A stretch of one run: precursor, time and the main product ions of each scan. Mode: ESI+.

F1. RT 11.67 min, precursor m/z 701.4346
89.0639   17 / 132.0165   11 / 135.0095   14
162.0461   12 / 186.1287   14 / 195.0059   13
196.0678   14 / 199.2203   12 / 201.0567   12
218.9160   13 / 220.1886   11 / 226.9526   25
248.7558   11 / 258.1455   11 / 301.2131   11
304.1529   13 / 323.9565   10 / 346.0394   14
376.3058   12 / 386.2780   16 / 397.1091   12
416.2434   14 / 457.2697   13 / 467.2969   12
477.1115   14 / 487.3440   11 / 537.8090   11
568.3253   12 / 610.7657   12 / 633.5490   10
653.1888   10 / 669.4257   11 / 698.4524   21
698.9495   11 / 699.4935   11 / 701.4360   100

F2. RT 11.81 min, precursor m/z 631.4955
99.8658   13 / 107.9766   11 / 157.1260   17
226.9543   10 / 273.1808   11 / 301.0603   11
311.0236   12 / 329.9186   12 / 352.3309   10
363.1064   15 / 364.8738   12 / 366.2117   15
371.2697   10 / 374.0366   10 / 379.0049   10
416.8658   13 / 418.2503   23 / 474.3134   100
475.3130   24 / 476.3221   20 / 494.1108   12
497.0449   13 / 509.0296   11 / 530.3723   57
530.4429   17 / 531.3770   21 / 531.4305   10
532.3854   20 / 586.4334   82 / 587.4363   32
588.4360   12 / 596.4098   10 / 610.5523   11
629.1068   12 / 629.4835   11 / 629.7476   12

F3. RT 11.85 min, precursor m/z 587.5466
90.9778   7 / 176.0600   9 / 178.0218   7
216.9162   7 / 226.0966   6 / 226.9504   12
227.1080   9 / 229.8877   7 / 236.1356   7
254.9852   7 / 281.0160   10 / 292.2228   6
308.8111   8 / 328.1076   6 / 342.2132   12
353.1701   6 / 357.1150   7 / 362.0948   6
362.1866   7 / 363.1927   14 / 385.1864   7
392.8793   7 / 393.2103   7 / 406.1021   6
418.2484   14 / 419.2441   10 / 473.9138   6
474.3123   39 / 475.3095   20 / 482.7440   6
530.3743   24 / 531.3799   15 / 548.6244   7
578.8964   9 / 585.5134   8 / 587.5449   100

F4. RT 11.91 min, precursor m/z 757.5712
87.0415   15 / 119.9221   12 / 135.0022   13
177.1270   10 / 194.9975   11 / 198.9829   12
200.1271   11 / 200.9632   10 / 216.9265   11
218.1426   13 / 218.9331   13 / 223.8788   12
226.9500   14 / 230.9506   11 / 270.9905   17
298.0225   15 / 350.9407   11 / 372.9726   12
389.2834   11 / 402.8490   12 / 421.9101   14
467.2311   15 / 473.2145   13 / 475.0152   16
507.4165   13 / 515.3600   13 / 562.3680   13
564.9969   11 / 570.4584   12 / 577.4832   11
628.8777   11 / 646.4295   11 / 715.4261   15
748.4798   11 / 755.5418   14 / 757.5693   100

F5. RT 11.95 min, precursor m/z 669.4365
110.1292   10 / 135.0019   15 / 158.9625   10
160.1378   11 / 162.0503   11 / 191.0059   11
226.9512   27 / 227.9556   13 / 229.1439   14
230.0385   10 / 245.1214   11 / 261.1713   14
310.8303   9 / 314.1653   10 / 326.8954   12
351.1968   9 / 356.3530   11 / 364.0572   11
368.0546   11 / 401.0146   10 / 401.7953   10
415.2309   10 / 420.8522   10 / 428.2085   11
432.8245   10 / 456.1075   9 / 464.8953   9
469.2862   10 / 582.8591   12 / 586.4386   10
642.6603   11 / 647.4517   10 / 650.4294   10
666.5902   12 / 667.3654   10 / 669.4379   100

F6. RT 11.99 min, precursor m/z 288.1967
116.9647   13 / 117.0744   13 / 133.0668   12
143.1602   15 / 146.0588   24 / 147.0691   10
170.0763   15 / 174.0819   17 / 175.0636   100
176.0628   25 / 176.0969   11 / 177.0674   27
186.0551   65 / 187.0563   11 / 188.0695   22
189.0663   9 / 189.0910   12 / 199.1018   10
201.0734   9 / 203.0924   18 / 217.1428   10
226.1245   6 / 260.1837   13 / 285.9979   9
286.1846   21 / 288.1981   51

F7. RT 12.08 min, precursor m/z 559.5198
90.9801   10 / 106.9649   7 / 134.0191   7
135.0062   11 / 158.9654   10 / 162.0498   8
190.9242   8 / 200.9465   8 / 213.8568   9
216.9184   15 / 217.0432   8 / 218.9210   9
220.0762   9 / 226.9491   18 / 255.0657   8
256.9647   7 / 272.9875   7 / 278.1918   7
284.1787   8 / 316.9739   8 / 358.1467   8
382.1004   8 / 429.0374   7 / 448.9793   10
471.4178   8 / 499.3666   9 / 500.9983   9
513.3770   11 / 515.3251   13 / 516.3315   7
517.3394   8 / 556.7353   7 / 557.2936   7
557.4532   7 / 557.6597   8 / 559.5200   100

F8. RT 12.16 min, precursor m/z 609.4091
122.9799   13 / 132.9859   12 / 135.0017   14
148.0408   13 / 157.0782   13 / 200.9511   16
205.1292   11 / 223.1260   11 / 268.9382   10
270.9724   24 / 271.0156   11 / 271.7688   11
276.9218   13 / 279.2789   11 / 302.8660   11
306.8820   10 / 309.3315   12 / 353.3268   14
365.0245   11 / 388.1844   11 / 401.0539   12
437.8879   10 / 454.1475   10 / 459.9064   12
473.4202   12 / 480.2746   10 / 539.0046   10
556.9763   12 / 563.0071   13 / 565.5652   15
579.4173   13 / 589.0079   10 / 605.8243   11
607.4958   11 / 607.6017   11 / 609.4127   100

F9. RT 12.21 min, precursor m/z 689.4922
117.0867   12 / 162.0476   15 / 190.9699   13
200.9568   16 / 206.9126   13 / 216.9240   25
226.9431   12 / 227.9535   14 / 228.9480   13
242.2784   11 / 281.0025   16 / 285.9191   11
324.8925   11 / 328.9217   13 / 387.2215   13
405.2329   14 / 413.9633   11 / 416.1220   16
421.0147   13 / 433.3612   11 / 457.3219   13
459.3179   13 / 465.2033   12 / 516.9794   13
542.7727   12 / 577.3687   12 / 579.3924   19
580.4514   15 / 622.0144   12 / 633.4950   11
685.4268   11 / 686.0742   13 / 686.4406   19
687.1055   11 / 687.4337   21 / 689.4920   100

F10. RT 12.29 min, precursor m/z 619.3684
80.9481   19 / 158.9605   14 / 162.0659   16
172.1697   13 / 175.0335   19 / 176.0624   17
184.8907   23 / 188.9131   15 / 190.9267   14
213.0056   14 / 217.0429   16 / 244.9540   13
255.0623   15 / 268.9295   13 / 275.1623   15
279.0874   18 / 306.9181   13 / 339.1907   14
340.1653   14 / 340.2276   13 / 350.8700   14
379.1949   13 / 414.1633   17 / 415.2806   18
428.5099   17 / 449.2315   17 / 503.3186   14
553.3251   14 / 559.3833   12 / 574.3895   17
574.6968   16 / 577.3257   13 / 615.5754   20
616.5765   16 / 616.6442   14 / 619.3661   100

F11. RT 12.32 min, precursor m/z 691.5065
133.0936   13 / 135.0063   14 / 158.9653   21
161.0192   14 / 176.0642   11 / 210.0210   11
216.9191   22 / 226.9493   32 / 261.1387   13
262.9214   15 / 271.1890   11 / 288.9388   11
293.9445   12 / 313.0171   13 / 313.2704   12
348.9654   14 / 358.9615   17 / 423.0074   12
429.0309   12 / 435.2420   14 / 464.9674   14
487.8586   11 / 503.8116   13 / 505.3075   11
510.1137   12 / 522.4993   11 / 538.3355   13
538.5963   15 / 555.4758   11 / 558.1074   11
577.3765   16 / 578.3314   11 / 659.7751   12
682.8961   15 / 689.4835   51 / 691.5090   100

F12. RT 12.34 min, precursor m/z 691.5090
106.9643   12 / 109.0987   11 / 124.9475   14
125.9428   11 / 138.9053   12 / 176.0721   11
194.0950   14 / 216.9185   14 / 226.9478   13
234.0261   11 / 252.8782   12 / 262.0228   12
307.0281   11 / 312.0470   13 / 317.1632   11
361.9468   14 / 363.9464   13 / 380.9953   13
392.9260   12 / 405.9453   11 / 422.2390   11
444.8874   11 / 501.0264   12 / 523.8541   13
533.0074   11 / 552.5185   11 / 570.7976   11
577.3632   24 / 579.3931   22 / 623.6611   12
643.4460   11 / 687.4750   12 / 689.2797   11
689.4927   42 / 689.8226   13 / 691.5085   100

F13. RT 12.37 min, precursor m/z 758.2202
87.0450   24 / 110.0686   18 / 150.0455   16
158.9679   16 / 176.0644   16 / 189.0491   16
193.0719   18 / 216.9221   22 / 221.0918   22
223.0686   15 / 225.0436   29 / 226.9539   19
239.0961   26 / 272.9731   15 / 281.0536   64
284.9386   16 / 297.7368   15 / 299.0630   100
300.0641   18 / 301.0557   28 / 318.9008   19
336.7155   20 / 341.0217   22 / 355.0663   35
356.0671   20 / 357.0662   21 / 359.0285   26
360.0385   22 / 415.0428   20 / 417.0251   19
429.0858   40 / 461.2076   16 / 503.1124   28
504.0938   19 / 683.9518   16 / 699.5851   16

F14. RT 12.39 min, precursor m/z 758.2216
135.0090   16 / 147.0669   29 / 149.0444   43
200.1212   15 / 216.9235   36 / 218.9328   14
221.0840   22 / 223.0619   19 / 225.0427   21
226.9500   18 / 243.9435   15 / 281.0478   40
296.1068   16 / 299.0609   100 / 300.0603   42
301.0626   15 / 341.0179   32 / 344.9710   14
354.8971   20 / 355.0702   27 / 357.0518   16
358.0742   15 / 359.0319   27 / 360.0311   20
415.0460   31 / 415.9446   14 / 417.0360   16
418.9869   14 / 429.0894   34 / 430.0842   24
475.0000   16 / 503.1026   23 / 504.1139   38
505.1067   22 / 754.4593   14 / 755.5386   19

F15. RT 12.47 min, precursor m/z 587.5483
90.9760   11 / 132.9885   9 / 147.8598   12
148.9326   7 / 149.0151   7 / 159.0831   7
162.0505   11 / 176.0728   7 / 184.8824   8
243.0377   8 / 244.9816   9 / 256.9097   8
257.9081   10 / 284.8082   9 / 287.0032   7
300.9807   7 / 312.0374   8 / 314.8706   7
324.9023   9 / 333.1579   11 / 353.2753   8
353.8996   8 / 370.0370   9 / 401.2180   9
436.0937   7 / 450.9979   8 / 459.2849   8
460.3189   10 / 465.2387   7 / 543.3948   11
545.2686   9 / 565.3694   9 / 572.4962   8
585.4372   7 / 585.5407   12 / 587.5501   100

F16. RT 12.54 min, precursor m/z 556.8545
90.9765   54 / 133.0896   50 / 135.0091   51
158.0220   39 / 158.9635   81 / 176.0636   63
177.1058   38 / 193.0807   42 / 200.9490   63
217.0575   39 / 218.9227   38 / 223.1565   43
226.9529   55 / 242.2886   39 / 242.8490   42
266.8243   37 / 284.7985   36 / 284.9730   36
294.9315   39 / 320.8572   46 / 325.2091   36
327.2054   38 / 356.0649   39 / 358.9328   41
367.1978   36 / 419.0036   39 / 511.3692   43
517.4651   45 / 530.3465   45 / 531.0746   57
552.9695   43 / 553.2734   48 / 553.3342   52
553.8300   100 / 554.3354   43 / 554.4290   37

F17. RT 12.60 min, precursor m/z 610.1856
107.0822   14 / 135.0097   15 / 148.0673   16
200.9562   15 / 221.0864   27 / 222.0872   19
223.0619   22 / 226.9474   15 / 231.1897   14
239.0958   82 / 255.2448   17 / 267.0015   24
281.0539   26 / 282.0583   19 / 283.0446   14
285.0099   50 / 293.8849   14 / 299.0628   66
342.0624   18 / 344.9795   33 / 355.0726   100
355.2451   21 / 355.9868   16 / 356.0722   51
357.0775   30 / 358.0661   24 / 376.1203   17
402.0002   18 / 415.0345   23 / 418.9954   17
438.2191   17 / 563.5529   16 / 588.3937   15
588.9014   14 / 601.1735   15 / 607.5069   21

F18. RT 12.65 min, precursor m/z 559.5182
90.9757   22 / 109.0268   15 / 115.1317   16
117.0896   15 / 132.9867   15 / 135.0002   26
140.0402   10 / 158.9673   11 / 175.0382   12
175.9467   10 / 179.0614   13 / 196.9986   15
216.9203   11 / 218.9202   13 / 219.0072   10
225.0200   10 / 226.9525   20 / 238.9773   10
240.9728   12 / 270.9682   11 / 276.9865   9
280.1826   11 / 293.9976   12 / 306.9083   12
322.9732   13 / 327.2170   12 / 330.8482   17
341.4212   11 / 354.7991   9 / 379.2422   10
400.2447   11 / 402.9098   11 / 411.2484   12
445.3058   11 / 515.3191   23 / 559.5195   100

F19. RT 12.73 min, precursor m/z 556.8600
126.0880   43 / 141.1661   34 / 162.9955   27
176.0647   27 / 177.0205   27 / 198.9750   30
212.9265   22 / 216.9236   100 / 226.9482   51
229.1226   38 / 238.8837   30 / 243.9492   23
254.1351   31 / 255.9765   39 / 272.0443   22
281.2626   22 / 283.1494   41 / 286.9420   24
286.9824   37 / 312.0423   30 / 314.3270   28
317.8543   30 / 337.1131   36 / 352.8949   32
353.1065   25 / 354.8981   22 / 360.3529   30
362.9123   25 / 432.9767   28 / 514.9973   24
531.2699   31 / 537.0267   35 / 553.4353   24
553.8435   35 / 554.3688   29 / 554.8574   28

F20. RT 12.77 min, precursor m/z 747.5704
176.0323   8 / 176.0642   16 / 195.0040   19
230.0894   7 / 319.2058   7 / 378.8681   6
389.1954   6 / 390.3218   6 / 396.2946   7
406.9955   8 / 419.3439   9 / 442.9483   8
460.1745   7 / 475.2645   6 / 495.0021   7
537.4214   8 / 538.3955   12 / 539.3923   8
545.9775   6 / 551.4911   8 / 552.4943   6
561.2819   6 / 563.3750   6 / 575.4189   6
600.2979   7 / 633.4348   7 / 635.4127   10
635.4572   10 / 635.4702   9 / 635.4865   7
677.5352   6 / 709.3835   10 / 709.5679   6
744.5466   7 / 745.5588   10 / 747.5686   100

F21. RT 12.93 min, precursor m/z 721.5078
131.0339   7 / 147.1144   10 / 162.0565   7
176.0654   7 / 224.9515   7 / 226.9500   6
242.2893   8 / 243.9383   8 / 244.0594   7
256.1626   9 / 259.7737   7 / 264.1819   8
276.9336   6 / 289.9960   7 / 304.0523   7
342.1600   9 / 352.9070   8 / 364.7384   8
394.7436   11 / 400.2289   8 / 422.9245   7
437.1964   6 / 467.0047   6 / 529.0075   7
537.3962   7 / 577.4991   7 / 607.3925   13
608.3950   8 / 663.4581   7 / 683.3477   8
685.4379   100 / 685.5753   7 / 686.4258   7
686.4824   7 / 689.4361   11 / 719.5845   7

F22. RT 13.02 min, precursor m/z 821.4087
112.1134   6 / 156.1376   7 / 158.0937   5
158.1187   5 / 159.1102   4 / 160.1399   6
185.1252   7 / 229.1404   6 / 257.1607   7
262.0967   5 / 313.0415   5 / 344.9910   4
383.1168   5 / 480.7884   5 / 482.9878   4
497.2600   7 / 501.3200   4 / 549.0286   4
567.8377   4 / 591.4415   5 / 599.5671   5
640.7099   4 / 663.4497   7 / 679.5750   4
685.4327   100 / 685.5757   6 / 686.4362   73
687.4442   7 / 688.4501   10 / 705.4483   5
706.5100   6 / 707.5407   5 / 755.4781   4
764.2239   4 / 786.0020   4 / 818.6080   5

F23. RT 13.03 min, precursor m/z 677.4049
80.9513   3 / 148.9345   3 / 154.9822   3
174.0441   3 / 198.0896   3 / 226.2008   3
248.9295   3 / 350.0793   3 / 363.1731   4
369.1873   3 / 382.8017   3 / 383.1337   4
402.8031   3 / 439.2016   15 / 440.2015   5
440.2452   3 / 494.3121   3 / 495.2629   64
496.2649   8 / 538.3979   4 / 551.1874   3
551.3267   97 / 552.0920   3 / 552.3275   14
575.0276   2 / 606.9917   4 / 607.3876   100
608.3915   33 / 609.3941   3 / 663.3112   3
663.4521   57 / 663.5211   5 / 663.5347   5
664.4558   22 / 675.4283   4 / 677.4033   12

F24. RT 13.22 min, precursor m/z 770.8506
46.9383   10 / 87.0430   10 / 158.9636   31
161.0217   10 / 164.0044   10 / 195.0052   9
196.0051   12 / 198.9745   11 / 207.1816   11
210.8659   10 / 216.9198   20 / 218.9240   11
226.9508   100 / 227.9553   13 / 234.8967   9
294.9448   15 / 300.0080   9 / 352.8913   12
362.9240   57 / 417.1929   9 / 430.9160   33
431.9250   9 / 437.8710   10 / 472.9053   9
490.8443   13 / 498.9029   18 / 524.8373   10
566.8766   9 / 589.5190   9 / 637.4033   9
703.8231   11 / 734.3295   10 / 767.3652   9
767.4705   22 / 767.6185   13 / 768.4911   15

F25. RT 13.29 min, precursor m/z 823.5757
165.1168   12 / 183.1484   10 / 207.2163   12
246.9489   13 / 258.9786   13 / 266.0808   24
266.8564   11 / 299.2656   14 / 301.1175   23
302.9760   12 / 320.9921   12 / 322.8754   12
328.6953   13 / 390.8021   11 / 404.7697   13
447.9044   11 / 490.7356   12 / 497.0222   11
523.4709   100 / 524.4721   34 / 525.4644   14
538.5029   10 / 552.5013   11 / 554.5031   11
560.7842   12 / 575.5045   11 / 582.7971   11
627.8500   12 / 634.7479   13 / 648.5655   12
654.7465   11 / 661.7186   13 / 673.6254   11
711.8220   11 / 767.4683   16 / 823.5729   18

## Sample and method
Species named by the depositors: Homo sapiens
Acquired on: maXis
Preparation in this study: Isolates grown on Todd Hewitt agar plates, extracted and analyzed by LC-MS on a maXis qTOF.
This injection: medium: Todd Hewitt agar; material: clinical isolate from cystic fibrosis patient
Data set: CF Strains Todd Hewitt Agar
Keywords: Cystic fibrosis, bacterial isolates
Repository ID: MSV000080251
